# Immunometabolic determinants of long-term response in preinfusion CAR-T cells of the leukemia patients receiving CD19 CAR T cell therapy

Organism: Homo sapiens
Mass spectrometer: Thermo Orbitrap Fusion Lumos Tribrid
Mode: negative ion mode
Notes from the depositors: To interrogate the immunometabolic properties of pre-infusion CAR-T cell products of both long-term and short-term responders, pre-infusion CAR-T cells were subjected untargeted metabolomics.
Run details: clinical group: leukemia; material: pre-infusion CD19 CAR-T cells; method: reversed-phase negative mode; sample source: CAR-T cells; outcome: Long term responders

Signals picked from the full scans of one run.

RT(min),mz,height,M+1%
5.53,202.1024,1.0e5,-
5.53,201.6857,9.4e4,-
5.54,205.8390,2.3e5,-
5.54,207.8363,2.2e5,-
5.54,160.8424,1.2e5,-
5.54,162.8394,1.1e5,-
5.54,125.8734,8.8e4,-
5.54,209.8335,5.9e4,-
5.54,127.8704,5.7e4,-
5.57,202.0578,1.7e5,-
5.57,202.0469,8.8e4,-
5.57,173.9264,5.0e4,-
5.58,112.9994,2.2e5,-
5.60,165.0753,2.9e5,9
5.60,275.0732,2.1e5,13
5.60,219.8457,7.7e4,-
5.60,352.0084,6.4e4,-
5.60,292.0635,6.3e4,-
5.60,257.8194,6.3e4,-
5.60,206.0816,5.3e4,-
5.60,369.9243,5.2e4,-
5.60,307.0109,5.1e4,-
5.60,202.0612,2.3e5,-
5.60,255.8225,7.1e4,-
5.60,808.3125,6.6e4,-
5.61,202.4742,9.6e4,-
5.63,261.1345,7.7e4,-
5.63,179.0353,7.6e4,-
5.66,202.0581,1.8e5,-
5.66,111.0202,1.0e5,-
5.66,202.1025,8.7e4,-
5.66,200.1309,7.4e4,-
5.67,313.0810,1.8e5,14
5.67,202.0517,7.9e4,-
5.68,203.0811,5.0e4,-
5.69,162.9991,8.7e4,-
5.70,127.0767,1.2e5,-
5.76,201.3521,5.6e4,-
5.76,202.8094,5.2e4,-
5.77,353.0496,1.3e5,19
